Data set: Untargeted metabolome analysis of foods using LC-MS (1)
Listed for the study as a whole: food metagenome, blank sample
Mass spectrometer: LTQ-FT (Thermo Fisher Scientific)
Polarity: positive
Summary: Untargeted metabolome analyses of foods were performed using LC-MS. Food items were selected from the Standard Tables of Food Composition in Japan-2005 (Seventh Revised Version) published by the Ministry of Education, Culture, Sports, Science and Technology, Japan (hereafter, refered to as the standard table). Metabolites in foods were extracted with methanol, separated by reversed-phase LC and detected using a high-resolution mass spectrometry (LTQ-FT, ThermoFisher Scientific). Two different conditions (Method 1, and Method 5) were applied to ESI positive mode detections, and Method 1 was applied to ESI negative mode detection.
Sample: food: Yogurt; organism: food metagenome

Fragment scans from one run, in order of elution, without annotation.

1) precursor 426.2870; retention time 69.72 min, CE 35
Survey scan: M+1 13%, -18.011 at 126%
142.9157,0.324
147.1122,0.396
185.0467,0.124
190.9395,0.239
197.1217,0.583
252.2485,0.256
305.7470,0.140
321.1340,0.142
339.2084,0.204
342.3776,0.155
367.3927,0.234
371.9554,0.132
380.1635,0.213
390.8624,0.285
395.3517,0.127
398.1575,0.296
399.4843,0.139
406.4307,0.328
407.4463,1.000
408.2898,0.742
409.1063,0.670
418.1552,0.203

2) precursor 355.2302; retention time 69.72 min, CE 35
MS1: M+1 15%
243.2566,0.032
309.3194,0.042
313.9179,0.258
337.2057,1.000

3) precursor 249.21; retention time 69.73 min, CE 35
116.9180,0.079
172.8781,1.000
174.9843,0.107
231.0441,0.223

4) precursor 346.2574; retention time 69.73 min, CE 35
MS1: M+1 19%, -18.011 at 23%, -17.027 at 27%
139.1459,0.247
167.1068,0.158
183.1801,0.499
196.9948,0.164
199.0936,0.146
204.8139,0.156
223.1835,0.284
235.0010,0.234
239.1778,0.220
253.2281,0.347
255.0194,0.142
274.7638,0.159
279.3006,0.279
283.0223,0.138
293.3465,0.427
297.2659,0.395
304.8880,0.234
310.9962,0.775
315.1475,0.343
316.3662,0.145
328.3636,1.000
329.3355,0.188

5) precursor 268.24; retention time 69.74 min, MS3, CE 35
212.0867,1.000
252.0815,0.059

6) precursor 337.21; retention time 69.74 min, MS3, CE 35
145.1686,0.048
153.0365,0.058
157.0638,0.036
167.0277,0.056
173.2843,0.045
183.0939,0.072
187.2185,0.045
225.4335,0.102
227.1661,0.032
241.2355,0.132
243.2428,0.305
247.0585,0.034
250.8996,0.056
275.0272,0.049
301.2935,0.118
309.2858,0.031
319.3715,1.000

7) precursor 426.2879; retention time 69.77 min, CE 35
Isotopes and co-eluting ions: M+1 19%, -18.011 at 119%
171.1181,0.193
173.1423,0.107
175.1229,0.131
185.0587,0.167
211.1088,0.163
223.1187,0.097
224.8043,0.125
245.0387,0.132
300.2044,0.067
310.8641,0.063
312.1640,0.168
350.1879,0.149
353.1838,0.265
355.3574,0.102
360.9818,0.171
372.8733,0.136
390.4392,1.000
391.3108,0.183
406.7750,0.177
407.6889,0.602
408.4410,0.350
409.4473,0.804

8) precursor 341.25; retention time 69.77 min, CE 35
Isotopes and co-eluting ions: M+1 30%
134.9666,0.032
295.2556,0.033
305.3700,0.058
323.2563,1.000

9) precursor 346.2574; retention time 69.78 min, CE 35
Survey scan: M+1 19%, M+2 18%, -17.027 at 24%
140.9310,0.098
155.0312,0.137
172.9982,0.150
188.8834,0.141
199.0768,0.166
207.0892,0.238
211.1524,0.229
219.1190,0.139
227.1463,0.435
235.1345,0.099
243.1416,0.126
257.0490,0.096
274.2135,0.111
275.2016,0.343
279.0175,0.132
293.3315,0.552
297.2937,0.211
311.2481,0.213
314.6889,0.196
315.3393,0.228
328.3323,1.000
329.0774,0.771

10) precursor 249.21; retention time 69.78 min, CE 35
114.8577,0.258
116.8406,0.078
172.8522,1.000
174.9408,0.122
188.9533,0.073
228.1232,0.043
230.9737,0.186

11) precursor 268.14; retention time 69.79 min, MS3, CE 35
212.1045,1.000
252.2085,0.058

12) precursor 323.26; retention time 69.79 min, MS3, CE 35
79.1869,0.270
131.2451,0.246
145.1139,0.165
155.2024,0.396
161.3526,0.231
163.0340,0.265
169.0685,0.370
175.0597,0.201
183.0095,0.707
197.1934,0.580
224.7980,0.171
235.3159,0.216
245.2129,0.339
247.2922,0.707
251.3088,0.249
253.2872,0.160
267.4261,0.213
281.2418,0.322
287.4084,0.180
295.2606,0.238
303.3358,0.181
305.3174,1.000

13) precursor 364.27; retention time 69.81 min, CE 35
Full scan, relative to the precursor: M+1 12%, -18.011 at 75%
121.0616,0.062
122.9635,0.060
156.9324,0.035
165.2132,0.037
203.0167,0.256
218.9882,0.053
258.2963,0.041
269.1024,0.032
274.0620,0.045
287.2182,0.037
289.9112,0.033
293.2567,0.077
302.9515,0.040
305.1831,1.000
314.8575,0.079
318.3163,0.030
320.6895,0.048
322.3527,0.034
334.8003,0.101
346.0401,0.602
347.1450,0.845

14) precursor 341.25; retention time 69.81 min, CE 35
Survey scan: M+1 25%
247.2200,0.066
305.1260,0.046
323.3774,1.000

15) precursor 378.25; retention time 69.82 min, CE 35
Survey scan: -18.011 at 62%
120.9743,0.046
124.9995,0.096
140.9760,0.043
143.0291,0.050
149.0453,0.192
163.1461,0.066
182.9282,0.057
188.9685,0.051
196.9532,0.130
215.1058,0.079
223.2076,0.061
224.2496,0.052
226.9601,0.094
245.7964,0.046
306.2728,0.086
336.8388,0.217
343.0442,0.467
347.8317,0.054
355.1892,0.185
356.8067,0.046
360.2083,1.000
361.2078,0.615

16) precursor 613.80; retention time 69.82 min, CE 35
337.1371,0.480
340.8361,0.158
393.0784,0.315
442.1481,1.000
596.3825,0.230

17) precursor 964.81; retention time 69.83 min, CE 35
363.6945,0.048
576.6550,0.077
652.3441,0.087
694.9057,0.038
746.1968,0.044
780.6586,0.114
844.4266,0.056
895.5472,0.208
902.3342,0.081
903.4482,0.042
908.9993,0.275
920.0141,0.435
922.7307,0.046
935.0914,1.000
942.1734,0.056

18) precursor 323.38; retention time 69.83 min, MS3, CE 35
135.2015,0.054
146.9352,0.046
149.0821,0.148
155.1608,0.072
163.2901,0.111
171.0621,0.044
173.0058,0.081
183.2190,0.268
197.1413,0.282
207.4942,0.074
217.2150,0.044
238.9554,0.103
245.0044,0.157
247.3197,0.116
251.2266,0.060
263.0163,0.067
277.2883,0.235
279.2885,0.053
283.1548,0.053
295.2606,0.115
303.3451,0.043
305.3497,1.000

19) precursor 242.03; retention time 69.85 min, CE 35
149.1917,0.038
181.1003,0.031
182.0816,0.033
196.0784,0.043
198.8145,0.049
200.2338,0.060
200.8746,1.000
214.1863,0.042
224.1831,0.327

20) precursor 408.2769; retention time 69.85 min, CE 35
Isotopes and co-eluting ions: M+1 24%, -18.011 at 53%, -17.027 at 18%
167.2110,0.099
180.8020,0.091
187.0621,0.099
245.1686,0.056
252.1660,0.074
256.8982,0.105
268.9816,0.208
276.2930,0.078
282.3130,0.076
283.1777,0.229
318.7994,0.066
337.3821,0.184
355.1756,0.197
364.0389,0.099
367.3314,0.189
372.3359,0.207
373.1182,0.102
376.9967,0.057
379.3050,0.082
385.0767,0.054
390.3323,1.000
391.3200,0.418

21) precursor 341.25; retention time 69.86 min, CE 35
299.1748,0.031
323.2509,1.000

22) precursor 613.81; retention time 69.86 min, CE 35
253.2451,0.078
281.9951,0.167
296.3400,0.164
331.2070,0.102
354.9382,0.111
363.3940,0.114
451.3756,0.126
457.3220,0.077
488.8436,0.223
511.4216,0.074
523.7297,0.407
527.4545,0.070
539.3577,0.158
553.0034,0.133
567.1564,0.166
573.3171,0.070
574.1158,0.071
582.7162,0.118
586.2426,0.101
595.0943,1.000
596.3032,0.771
597.2375,0.155

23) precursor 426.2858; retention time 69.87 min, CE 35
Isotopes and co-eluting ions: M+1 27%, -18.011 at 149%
159.0587,0.073
176.7911,0.062
195.0524,0.067
216.9393,0.050
232.2433,0.055
237.2068,0.077
254.1587,0.070
285.1794,0.124
295.0506,0.050
313.2187,0.047
336.2489,0.037
343.3706,0.131
372.2830,0.075
377.1081,0.201
383.0031,0.122
390.9521,0.063
392.3883,0.090
395.3989,0.152
408.2053,1.000
409.1375,0.619
410.4749,0.091
417.2860,0.304

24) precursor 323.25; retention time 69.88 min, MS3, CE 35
121.0533,0.086
142.9469,0.058
152.9971,0.078
154.8384,0.137
157.0963,0.056
169.1343,0.153
194.9863,0.062
197.0997,0.167
199.0423,0.108
202.9913,0.076
207.1120,0.065
211.1043,0.072
245.1980,0.194
247.3089,0.181
251.0707,0.063
253.0824,0.151
263.2088,0.113
265.5495,0.059
281.3592,0.093
287.3408,0.225
295.1270,0.184
305.2610,1.000

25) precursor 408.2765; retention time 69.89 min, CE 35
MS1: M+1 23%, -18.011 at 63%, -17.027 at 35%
183.2194,0.128
243.1229,0.066
261.2010,0.075
265.2366,0.061
268.9063,0.063
271.2547,0.065
299.0732,0.060
301.1847,0.225
311.1313,0.070
313.6740,0.048
323.3965,0.049
337.3792,0.150
341.2118,0.244
350.4019,0.099
355.1307,0.348
359.2499,0.102
363.1928,0.058
373.0251,0.221
388.9271,0.088
390.3729,1.000
391.2868,0.177
399.9038,0.097

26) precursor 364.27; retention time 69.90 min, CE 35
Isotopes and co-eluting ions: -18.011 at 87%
108.9946,0.058
116.0582,0.086
120.8490,0.089
176.9553,0.088
184.8974,0.142
196.8219,0.071
202.1790,0.107
203.1975,0.177
229.2839,0.067
239.1710,0.045
245.2788,0.260
274.2995,0.149
275.1503,0.054
305.2847,0.922
312.9174,0.058
315.3642,0.063
335.4074,0.254
346.2054,0.206
347.1176,1.000

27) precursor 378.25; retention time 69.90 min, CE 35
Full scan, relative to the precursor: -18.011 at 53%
117.0864,0.167
120.8737,0.070
127.0539,0.071
136.8377,0.061
138.8499,0.165
165.1664,0.111
167.0757,0.064
226.0523,0.068
289.0120,0.254
290.2745,0.098
306.2016,0.058
310.7500,0.086
318.1073,0.144
319.2366,0.063
329.1548,0.121
333.4098,0.100
337.4193,0.091
341.3885,0.149
342.8911,0.661
346.8726,0.080
360.0591,0.544
360.9219,1.000

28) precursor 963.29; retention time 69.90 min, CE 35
418.1996,0.203
518.4128,0.295
590.0330,0.146
713.4073,0.159
803.3586,0.092
899.8096,0.072
919.0577,0.241
920.3421,0.093
933.8753,1.000
934.7752,0.890
936.0292,0.157

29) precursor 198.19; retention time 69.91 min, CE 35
68.9239,0.419
71.9948,0.165
81.0301,0.196
82.9411,0.515
85.9731,0.184
93.0208,0.345
94.9234,0.203
97.0159,1.000
99.9238,0.364
107.0225,0.209
110.9670,0.362
112.0479,0.118
114.1063,0.382
120.9648,0.350
124.9179,0.354
128.1439,0.409
134.8687,0.155
139.0454,0.211
153.0187,0.130
163.0674,0.249
170.0376,0.161
180.0804,0.722

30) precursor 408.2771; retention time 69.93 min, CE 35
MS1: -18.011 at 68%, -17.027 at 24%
118.8937,0.041
168.8891,0.073
180.1878,0.160
236.0783,0.067
249.1762,0.042
250.8289,0.081
253.2863,0.144
271.1802,0.059
285.1911,0.064
288.0809,0.093
294.2261,0.039
310.1324,0.153
314.9029,0.095
323.2998,0.138
336.3401,0.054
355.6889,0.138
361.3025,0.119
363.0200,0.044
373.2568,0.094
377.3151,0.083
390.4789,1.000
393.7226,0.056

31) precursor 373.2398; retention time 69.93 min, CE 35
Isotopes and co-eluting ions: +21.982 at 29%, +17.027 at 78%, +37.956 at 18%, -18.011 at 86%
183.0207,0.059
189.0354,0.060
257.2299,0.136
259.1031,0.063
269.9077,0.065
278.2517,0.038
279.1940,0.155
285.0413,0.067
324.2227,0.053
337.2128,0.124
354.1356,0.115
355.2372,1.000

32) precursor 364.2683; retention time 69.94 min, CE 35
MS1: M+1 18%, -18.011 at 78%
151.1248,0.041
155.0076,0.044
176.9809,0.033
191.0443,0.046
193.0061,0.071
202.9254,0.151
209.1760,0.055
217.1148,0.036
235.2993,0.033
276.9796,0.095
287.0691,0.096
305.1057,0.539
314.8798,0.062
319.0739,0.069
323.2489,0.104
328.6656,0.246
335.1480,0.084
336.2497,0.075
342.8936,0.034
346.1762,0.402
347.1413,1.000
354.7960,0.078

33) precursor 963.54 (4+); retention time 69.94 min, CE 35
441.2726,0.043
900.3368,0.078
905.6506,0.033
934.0556,0.150
1094.6023,0.043
1130.8726,0.037
1137.2880,0.204
1139.2241,0.033
1207.3357,0.175
1720.4994,0.035
1890.2670,0.034
1927.2307,0.038
1935.1941,1.000
1960.2571,0.089
1964.8495,0.247
1970.2181,0.365
1972.0985,0.080
1973.3956,0.123
1977.3153,0.064
1983.7648,0.163
1987.5929,0.107

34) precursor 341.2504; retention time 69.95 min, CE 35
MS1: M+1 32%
325.2485,1.000

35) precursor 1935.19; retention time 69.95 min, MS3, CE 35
620.0333,0.120
793.4522,0.161
1590.9153,0.122
1743.1711,0.242
1793.6384,0.596
1817.6379,0.939
1825.4456,0.120
1828.7979,0.315
1841.5774,0.245
1842.3105,0.145
1856.7620,0.145
1870.6223,0.830
1872.8699,0.943
1877.8530,0.398
1883.0186,0.727
1904.6560,0.149
1914.3665,1.000
1916.2412,0.212
1923.0691,0.357
1927.0803,0.216
1928.3152,0.192
1929.0981,0.780

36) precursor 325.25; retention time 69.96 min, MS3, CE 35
124.9747,0.046
129.0022,0.037
136.5982,0.041
150.9217,0.065
153.0387,0.071
155.1625,0.070
157.1041,0.045
159.1186,0.066
165.1011,0.038
169.1418,0.080
183.1880,0.097
185.2731,0.113
186.5804,0.069
195.8930,0.041
196.8123,0.036
224.7222,0.069
225.3261,0.040
247.2697,0.320
269.2871,0.156
279.1961,0.082
297.2582,0.147
307.3154,1.000

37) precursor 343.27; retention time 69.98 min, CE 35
309.3083,0.032
325.2256,1.000
326.1470,0.033

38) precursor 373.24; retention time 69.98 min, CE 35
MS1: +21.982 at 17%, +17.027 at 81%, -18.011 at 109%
146.8449,0.134
161.1614,0.050
220.9710,0.107
226.8885,0.056
257.2569,0.056
273.0419,0.178
278.9362,0.318
280.7782,0.265
284.2795,0.200
342.0578,0.108
354.9333,1.000

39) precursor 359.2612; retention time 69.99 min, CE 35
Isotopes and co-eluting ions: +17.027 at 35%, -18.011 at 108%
121.0183,0.032
247.1393,0.036
251.1546,0.125
323.3269,0.046
341.2679,1.000
342.2879,0.037
349.7350,0.036

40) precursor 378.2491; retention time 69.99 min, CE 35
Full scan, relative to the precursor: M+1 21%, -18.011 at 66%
149.0422,0.095
151.0763,0.135
153.0236,0.050
167.0490,0.095
174.9866,0.073
179.1603,0.074
187.1021,0.163
196.9079,0.055
204.9600,0.090
209.2324,0.103
221.1809,0.053
237.2878,0.097
273.0585,0.079
289.2624,0.248
293.3354,0.067
304.1454,0.126
311.1490,0.075
315.7569,0.059
341.3277,0.148
347.0298,0.118
360.2629,1.000
361.2615,0.973

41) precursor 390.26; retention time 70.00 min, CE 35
267.1007,0.045
299.3067,0.048
337.1356,0.048
341.3008,1.000
345.6893,0.055
349.2966,0.127
354.2712,0.036
355.3195,0.449
358.9812,0.109
372.2919,0.146
373.2821,0.291
376.0648,0.036

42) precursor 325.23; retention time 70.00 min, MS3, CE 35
101.1758,0.041
131.1064,0.042
137.1798,0.073
156.8632,0.060
159.1033,0.076
161.2976,0.077
164.9419,0.042
168.8816,0.171
171.0981,0.054
182.9740,0.088
185.0935,0.139
195.2375,0.085
209.3081,0.106
211.1315,0.112
222.9557,0.237
225.1200,0.151
241.2387,0.044
243.1123,0.185
245.4599,0.107
247.2147,0.244
251.2030,0.117
307.3522,1.000

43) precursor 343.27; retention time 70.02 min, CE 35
307.1382,0.051
325.2562,1.000

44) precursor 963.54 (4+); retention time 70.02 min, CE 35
900.5018,0.159
1037.0203,0.578
1124.5122,0.141
1137.1980,0.152
1207.6143,0.293
1209.4487,0.138
1755.4695,0.148
1858.8177,0.147
1907.5609,0.382
1910.0729,0.142
1917.8918,0.208
1941.5925,0.205
1944.0880,0.350
1948.1732,0.617
1952.3053,0.369
1954.7968,0.194
1956.2665,0.159
1958.7552,1.000
1965.9962,0.201
1970.1366,0.160
1991.4017,0.219
1994.7107,0.294

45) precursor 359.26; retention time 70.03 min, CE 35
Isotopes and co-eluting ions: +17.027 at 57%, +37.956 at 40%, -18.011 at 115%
145.0622,0.048
233.1945,0.039
265.1944,0.211
285.3491,0.040
313.0723,0.037
318.3047,0.058
323.2426,0.133
328.2220,0.038
340.7713,0.228
341.3946,1.000

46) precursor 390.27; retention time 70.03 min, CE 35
140.9096,0.039
239.2185,0.031
313.2343,0.031
316.3350,0.034
337.2690,0.044
341.2260,1.000
355.1404,0.512
359.1204,0.088
372.2312,0.151
373.0832,0.300

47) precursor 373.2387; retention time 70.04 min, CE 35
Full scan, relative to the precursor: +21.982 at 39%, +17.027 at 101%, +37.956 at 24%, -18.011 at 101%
117.1267,0.060
174.9701,0.038
210.9140,0.039
229.1794,0.070
241.1821,0.052
242.8046,0.032
265.2453,0.102
279.2418,0.109
280.9112,0.070
282.3130,0.108
287.2287,0.032
299.1281,0.110
313.2315,0.089
327.3268,0.203
337.2000,0.111
353.3139,0.033
354.6847,0.358
355.3772,1.000
356.2652,0.072

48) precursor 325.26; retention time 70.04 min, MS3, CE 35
167.0459,0.035
183.1223,0.115
185.1765,0.063
198.9980,0.082
211.2485,0.069
219.1606,0.065
237.2931,0.046
247.2796,0.426
251.2727,0.056
255.3354,0.034
289.2626,0.040
307.3445,1.000

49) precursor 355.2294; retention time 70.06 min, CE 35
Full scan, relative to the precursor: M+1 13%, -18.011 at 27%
225.0651,0.035
313.8182,0.318
319.1609,0.083
326.9886,0.063
331.2543,0.055
337.1654,1.000

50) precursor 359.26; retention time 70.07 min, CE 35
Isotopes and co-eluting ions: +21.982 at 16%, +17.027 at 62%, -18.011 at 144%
265.2610,0.097
295.8539,0.042
310.2054,0.044
315.7393,0.053
323.2326,0.058
341.3352,1.000

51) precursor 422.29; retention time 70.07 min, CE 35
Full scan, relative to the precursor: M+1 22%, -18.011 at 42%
197.0328,0.252
199.1105,0.189
203.1309,0.107
237.1714,0.123
239.1230,0.194
242.9707,0.101
247.1927,0.087
251.0458,0.218
265.3099,0.140
279.3324,0.112
309.1321,0.152
314.7156,0.089
334.1420,0.117
337.3458,1.000
351.3804,0.126
376.1557,0.096
387.1381,0.399
390.6966,0.131
392.9223,0.090
404.1730,0.502
405.1895,0.189
410.7944,0.119

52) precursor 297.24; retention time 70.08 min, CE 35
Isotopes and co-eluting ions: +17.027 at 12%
124.9362,0.054
131.1034,0.074
163.1920,0.081
239.2838,0.037
242.7525,0.427
254.9700,0.084
261.2894,0.096
279.3149,1.000

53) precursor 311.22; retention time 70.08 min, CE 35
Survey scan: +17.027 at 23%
155.1067,0.032
213.2196,0.051
275.3155,0.145
293.2457,1.000

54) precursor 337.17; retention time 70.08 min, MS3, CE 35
110.7250,0.041
145.0138,0.109
147.0636,0.066
149.3311,0.049
159.0848,0.039
183.0763,0.043
187.2401,0.092
195.1048,0.053
198.7559,0.058
213.0797,0.057
241.0959,0.071
253.2989,0.131
261.2669,0.034
262.9491,0.047
265.4109,0.058
273.2535,0.039
293.1963,0.068
301.3360,0.175
309.2147,0.278
319.3205,1.000

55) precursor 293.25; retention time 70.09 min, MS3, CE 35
116.1421,0.057
119.2286,0.042
139.3296,0.050
149.1043,0.052
163.5601,0.039
167.1316,0.094
181.1520,0.081
183.0117,0.078
191.1815,0.035
194.9679,0.041
197.2183,0.043
207.3187,0.120
217.2210,0.106
222.8617,0.046
231.1257,0.042
233.2405,0.059
235.2574,0.233
249.3385,0.098
251.4709,0.034
257.1919,0.074
273.1791,0.043
275.2186,1.000

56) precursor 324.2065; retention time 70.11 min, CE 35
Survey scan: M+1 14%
268.1382,1.000

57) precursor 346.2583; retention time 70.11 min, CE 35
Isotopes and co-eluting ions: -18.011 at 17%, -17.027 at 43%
125.0342,0.123
138.9924,0.185
183.1703,0.151
210.9355,0.376
217.2576,0.228
223.0859,0.171
235.1784,0.309
253.2841,0.119
265.0413,0.261
269.1550,0.120
270.9966,0.141
275.1960,0.211
293.2502,0.774
296.2913,0.171
296.9969,0.169
303.7888,0.175
305.2507,0.127
310.2451,0.524
315.1265,0.250
328.2224,1.000
329.3842,0.752
337.3296,0.304

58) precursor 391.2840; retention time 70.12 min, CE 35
120.9084,0.207
133.1296,0.229
148.8787,1.000
149.9796,0.647
161.0965,0.116
167.1771,0.346
243.0052,0.143
255.1267,0.160
260.9123,0.828
261.9597,0.215
264.2700,0.232
279.3254,0.780
292.3525,0.273
294.0820,0.521
331.8147,0.305
343.1814,0.526
350.4158,0.182
357.1234,0.634
361.0685,0.533
374.4207,0.689
375.0489,0.125
383.3001,0.167

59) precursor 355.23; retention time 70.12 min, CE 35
225.0591,0.035
243.2307,0.040
297.1790,0.034
313.3022,0.061
313.9537,0.240
336.7156,0.111
337.3912,1.000

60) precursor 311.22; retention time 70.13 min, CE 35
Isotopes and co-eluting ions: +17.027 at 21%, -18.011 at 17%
253.1484,0.054
265.2396,0.032
275.2226,0.103
293.1747,1.000
